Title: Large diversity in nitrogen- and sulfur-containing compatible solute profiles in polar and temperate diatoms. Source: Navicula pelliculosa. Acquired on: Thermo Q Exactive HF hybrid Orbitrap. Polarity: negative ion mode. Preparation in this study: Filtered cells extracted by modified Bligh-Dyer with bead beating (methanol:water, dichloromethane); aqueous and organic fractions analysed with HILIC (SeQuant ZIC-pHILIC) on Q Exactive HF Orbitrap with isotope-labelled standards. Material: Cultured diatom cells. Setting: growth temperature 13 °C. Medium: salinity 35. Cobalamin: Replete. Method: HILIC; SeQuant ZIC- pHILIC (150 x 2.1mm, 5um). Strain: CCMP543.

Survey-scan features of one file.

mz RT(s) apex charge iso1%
177.049 146 3.2e5 - -
325.185 146 3.2e5 - -
61.027 146 2.9e5 - -
227.546 146 2.0e5 - -
60.958 146 1.7e5 - -
138.910 146 1.3e5 - -
145.051 147 6.3e5 - -
133.051 147 4.2e5 - -
147.067 147 3.1e5 - -
186.078 147 2.9e5 - -
110.035 147 2.0e5 - -
111.055 147 1.9e5 - -
154.086 148 1.8e5 - -
190.144 149 2.9e5 - -
154.947 149 1.4e5 - -
90.970 149 1.1e5 - -
116.933 150 3.9e5 - -
205.044 151 1.8e5 - -
300.182 152 5.7e5 - -
121.051 152 3.8e5 - -
93.033 152 3.3e5 - -
163.062 152 2.3e5 - -
187.133 152 2.2e5 - -
169.086 152 1.2e5 - -
169.098 152 9.2e4 - -
60.869 152 7.0e5 - -
61.036 152 2.9e5 - -
151.039 152 2.4e5 - -
188.939 153 8.6e4 - -
65.997 154 1.9e5 - -
114.019 154 1.7e5 - -
61.011 154 1.7e5 - -
515.251 154 1.5e5 - -
109.040 155 7.0e5 - -
82.040 155 3.9e5 - -
219.060 155 3.7e5 - -
82.029 155 2.5e5 - -
68.013 156 2.4e5 - -
297.153 156 1.6e5 - -
111.081 156 1.1e5 - -
534.258 156 1.1e5 - -
272.884 156 1.1e5 - -
135.044 157 3.8e5 - -
239.140 157 1.4e5 - -
154.998 157 1.1e5 - -
61.005 158 2.5e5 - -
60.978 158 2.5e5 - -
227.543 158 2.4e5 - -
155.071 158 2.1e5 - -
115.039 159 2.5e5 - -
183.102 159 2.5e5 - -
149.096 160 4.2e5 - -
345.103 160 2.2e5 - -
71.013 160 1.4e5 - -
227.201 160 1.3e5 - -
75.989 161 5.8e5 - -
76.986 161 5.5e5 - -
75.961 161 4.2e5 - -
157.086 161 3.5e5 - -
531.245 161 3.1e5 - -
199.097 161 2.5e5 - -
187.097 161 2.4e5 - -
211.098 161 1.6e5 - -
206.163 161 1.6e5 - -
60.967 161 1.4e5 - -
230.987 161 6.5e5 - -
159.102 161 5.7e5 - -
124.990 161 5.0e5 - -
61.003 161 3.2e5 - -
143.070 161 3.1e5 - -
217.005 161 3.1e5 - -
399.203 161 2.8e5 - -
134.894 161 2.8e5 - -
381.192 161 2.8e5 - -
383.208 161 2.2e5 - -
201.124 161 2.0e5 - -
189.113 161 1.7e5 - -
148.952 161 1.7e5 - -
96.959 162 4.6e5 - -
243.160 162 4.2e5 - -
129.055 162 1.7e5 - -
165.019 163 3.7e5 - -
133.051 163 1.3e5 - -
117.055 163 1.1e5 - -
179.028 164 1.7e5 - -
141.001 164 1.3e5 - -
61.027 166 3.0e5 - -
227.540 168 1.9e5 - -
96.056 168 8.6e4 - -
226.054 169 2.0e5 - -
60.967 170 1.8e5 - -
64.000 170 1.8e5 - -
72.992 170 1.2e5 - -
91.029 171 6.6e5 - -
65.013 171 6.4e5 - -
118.040 171 3.7e5 - -
134.035 171 3.2e5 - -
150.066 171 2.7e5 - -
107.043 171 2.5e5 - -
99.019 171 2.3e5 - -
325.059 171 1.6e5 - -
90.970 172 2.2e5 - -
72.008 172 1.5e5 - -
88.987 172 1.3e5 - -
87.008 172 1.2e5 - -
209.045 173 1.9e5 - -
137.940 173 1.0e5 - -
111.019 174 1.1e5 - -
117.018 175 1.3e5 - -
61.027 176 2.9e5 - -
61.006 176 1.7e5 - -
118.926 176 1.4e5 - -
88.003 176 1.3e5 - -
80.011 176 1.2e5 - -
60.957 178 2.4e5 - -
130.040 178 2.4e5 - -
206.163 179 1.1e5 - -
60.869 180 5.0e5 - -
61.027 180 3.0e5 - -
61.998 180 1.8e5 - -
96.008 180 1.8e5 - -
272.884 180 1.2e5 - -
138.910 180 1.1e5 - -
91.029 182 6.2e5 - -
121.051 182 6.0e5 - -
120.056 182 4.6e5 - -
171.067 182 3.5e5 - -
163.062 182 2.2e5 - -
88.003 183 9.8e4 - -
194.939 183 9.7e4 - -
61.017 184 2.5e5 - -
162.959 184 2.0e5 - -
297.153 184 1.3e5 - -
146.965 185 1.5e5 - -
228.932 185 1.2e5 - -
60.869 187 7.3e5 - -
171.138 187 1.9e5 - -
239.140 187 1.1e5 - -
169.098 187 1.0e5 - -
196.910 188 1.0e5 - -
122.967 192 1.3e5 - -
61.009 193 1.4e5 - -
162.959 193 1.2e5 - -
87.008 193 9.5e4 - -
136.051 194 1.8e5 - -
99.019 194 8.7e4 - -
134.894 196 1.3e5 - -
100.039 197 1.1e5 - -
96.008 197 1.1e5 - -
293.177 198 9.5e4 - -
72.008 199 2.0e5 - -
227.201 199 1.6e5 - -
60.967 200 1.6e5 - -
163.062 200 1.4e5 - -
154.087 200 1.3e5 - -
60.869 201 7.2e5 - -
227.536 202 2.0e5 - -
239.140 202 1.2e5 - -
148.952 203 1.3e5 - -
130.040 205 2.4e5 - -
73.028 206 1.9e5 - -
145.051 207 3.1e5 - -
117.018 207 1.4e5 - -
137.940 207 1.4e5 - -
132.056 208 5.5e5 - -
165.078 208 1.8e5 - -
81.045 208 1.6e5 - -
111.055 208 1.3e5 - -
60.980 209 3.8e5 - -
60.957 212 2.9e5 - -
112.998 212 1.6e5 - -
60.763 212 1.3e5 - -
214.080 213 2.7e5 - -
118.926 213 1.7e5 - -
194.939 213 1.5e5 - -
123.901 213 1.3e5 - -
60.957 214 3.2e5 - -
128.034 214 1.2e5 - -
88.003 214 1.1e5 - -
214.077 214 1.0e5 - -
301.805 214 9.3e4 - -
84.950 215 3.8e5 - -
107.024 215 9.1e4 - -
283.637 215 8.3e4 - -
110.975 216 2.5e5 - -
145.051 217 4.6e5 - -
60.980 217 3.9e5 - -
171.067 217 3.7e5 - -
133.051 217 2.6e5 - -
117.018 217 1.0e5 - -
87.044 219 4.9e5 - -
96.008 219 1.7e5 - -
111.055 219 1.4e5 - -
114.019 219 1.1e5 - -
61.004 220 3.4e5 - -
102.055 220 1.8e5 - -
64.000 222 1.6e5 - -
61.017 224 2.0e5 - -
215.092 225 9.9e4 - -
227.531 225 2.1e5 - -
239.140 225 1.0e5 - -
168.999 226 3.7e5 - -
272.884 226 1.4e5 - -
277.145 226 1.1e5 - -
128.034 226 9.8e4 - -
91.029 227 7.4e5 - -
60.982 227 6.2e5 - -
81.045 227 2.7e5 - -
123.055 227 2.6e5 - -
150.066 227 2.3e5 - -
148.051 227 2.2e5 - -
71.013 227 1.4e5 - -
138.019 227 1.1e5 - -
150.988 229 2.1e5 - -
88.039 229 2.1e5 - -
89.023 229 1.4e5 - -
96.959 230 3.7e5 - -
96.984 230 1.2e5 - -
186.007 230 8.9e4 - -
60.869 231 6.7e5 - -
105.935 231 9.4e4 - -
61.010 232 2.3e5 - -
60.975 232 1.7e5 - -
194.939 232 1.5e5 - -
60.957 233 2.4e5 - -
90.970 234 1.2e5 - -
95.979 235 4.4e5 - -
148.952 235 1.6e5 - -
137.035 235 1.5e5 - -
61.027 236 2.7e5 - -
226.054 236 1.7e5 - -
92.049 236 1.6e5 - -
60.869 237 5.8e5 - -
206.163 237 1.2e5 - -
162.959 237 9.2e4 - -
136.051 239 6.0e5 - -
68.013 239 5.7e5 - -
82.029 239 5.3e5 - -
121.051 239 4.9e5 - -
81.045 239 4.4e5 - -
171.067 239 4.0e5 - -
123.055 239 3.9e5 - -
111.055 239 3.8e5 - -
157.051 239 3.6e5 - -
124.051 239 3.4e5 - -
159.067 239 2.8e5 - -
154.947 239 2.8e5 - -
60.967 239 2.0e5 - -
100.039 239 1.7e5 - -
219.175 240 1.0e5 - -
128.034 241 1.2e5 - -
65.997 242 2.7e5 - -
61.998 242 2.1e5 - -
141.001 242 1.8e5 - -
227.530 243 2.2e5 - -
188.939 243 1.7e5 - -
87.008 244 4.2e5 - -
107.024 244 1.8e5 - -
272.884 244 1.2e5 - -
145.051 245 6.5e5 - -
120.056 245 4.6e5 - -
105.045 245 4.4e5 - -
134.035 245 3.4e5 - -
130.040 245 3.0e5 - -
138.019 245 1.0e5 - -
172.957 246 5.2e5 - -
61.010 247 1.7e5 - -
80.011 247 1.2e5 - -
109.065 247 1.0e5 - -
94.029 247 8.6e4 - -
215.092 248 1.5e5 - -
88.003 249 1.2e5 - -
213.073 250 1.5e5 - -
122.967 250 1.1e5 - -
60.869 251 6.7e5 - -
64.000 251 1.6e5 - -
81.045 253 2.0e5 - -
130.040 253 1.4e5 - -
124.051 253 1.1e5 - -
71.013 256 3.3e5 - -
225.926 256 2.2e5 - -
211.882 256 1.8e5 - -
115.039 256 1.6e5 - -
60.966 256 1.4e5 - -
100.985 256 1.4e5 - -
316.921 256 1.4e5 - -
107.043 256 1.4e5 - -
141.001 256 1.3e5 - -
251.823 257 1.1e5 - -
231.944 258 2.4e5 - -
214.080 258 2.3e5 - -
84.008 258 1.6e5 - -
115.920 259 2.4e5 - -
102.055 259 1.4e5 - -
60.869 260 6.3e5 - -
62.984 260 2.6e5 - -
60.973 260 1.6e5 - -
227.202 260 1.4e5 - -
88.039 260 1.2e5 - -
63.991 261 6.0e5 - -
250.892 261 3.3e5 - -
60.957 261 3.1e5 - -
186.905 261 1.5e5 - -
401.900 261 1.1e5 - -
123.901 261 9.6e4 - -
248.894 262 6.9e5 - -
163.062 262 1.2e5 - -
115.003 263 1.2e5 - -
239.140 263 1.1e5 - -
154.087 264 1.2e5 - -
128.034 264 1.1e5 - -
209.949 265 3.5e5 - -
227.531 265 2.1e5 - -
201.906 265 1.4e5 - -
61.027 266 2.7e5 - -
107.043 267 1.7e5 - -
68.013 268 2.1e5 - -
61.011 268 1.4e5 - -
96.984 270 1.2e5 - -
121.051 271 2.5e5 - -
65.013 271 2.5e5 - -
60.980 273 2.6e5 - -
105.045 273 2.2e5 - -
235.954 274 2.8e5 - -
148.051 274 1.7e5 - -
61.027 275 3.2e5 - -
114.935 276 6.9e5 - -
60.974 276 1.8e5 - -
72.008 276 1.2e5 - -
227.527 277 2.1e5 - -
227.201 277 1.8e5 - -
123.901 279 1.2e5 - -
141.001 280 1.4e5 - -
90.970 280 1.2e5 - -
120.056 281 4.1e5 - -
133.051 281 2.6e5 - -
134.035 281 2.0e5 - -
171.138 281 1.7e5 - -
60.979 282 2.9e5 - -
64.000 282 1.6e5 - -
60.869 284 6.6e5 - -
61.017 287 2.5e5 - -
111.055 287 1.8e5 - -
80.011 287 1.3e5 - -
132.056 288 5.8e5 - -
110.035 288 1.3e5 - -
227.528 290 2.0e5 - -
60.967 290 1.8e5 - -
90.970 290 1.2e5 - -
60.979 291 2.7e5 - -
84.008 291 1.9e5 - -
94.000 291 1.7e5 - -
164.035 291 1.7e5 - -
128.034 291 1.3e5 - -
60.974 292 1.8e5 - -
114.019 292 1.1e5 - -
60.981 293 6.8e5 - -
61.004 293 5.1e5 - -
73.028 294 6.3e5 - -
74.990 295 4.3e5 - -
60.957 295 2.8e5 - -
179.087 295 1.4e5 - -
92.049 296 1.8e5 - -
112.998 296 1.2e5 - -
99.925 296 1.1e5 - -
80.011 297 1.3e5 - -
96.984 297 1.3e5 - -
157.012 297 9.7e4 - -
293.176 297 8.8e4 - -
256.237 298 3.7e5 - -
95.979 299 5.9e5 - -
206.163 299 1.5e5 - -
297.153 299 1.4e5 - -
154.087 299 1.3e5 - -
120.056 300 6.4e5 - -
145.051 300 5.6e5 - -
121.051 300 5.4e5 - -
130.040 300 4.7e5 - -
105.045 300 4.5e5 - -
171.067 300 4.4e5 - -
118.040 300 3.8e5 - -
131.035 300 3.6e5 - -
147.067 300 3.2e5 - -
157.051 300 2.7e5 - -
227.525 300 2.0e5 - -
122.035 300 1.9e5 - -
114.019 300 1.5e5 - -
96.056 300 1.4e5 - -
102.055 300 1.4e5 - -
172.062 300 1.0e5 - -
60.869 301 7.2e5 - -
117.928 301 2.9e5 - -
123.055 302 3.7e5 - -
107.024 302 2.7e5 - -
272.884 302 1.1e5 - -
65.013 303 5.6e5 - -
92.024 303 5.5e5 - -
82.029 303 3.8e5 - -
68.013 303 3.7e5 - -
60.957 303 3.3e5 - -
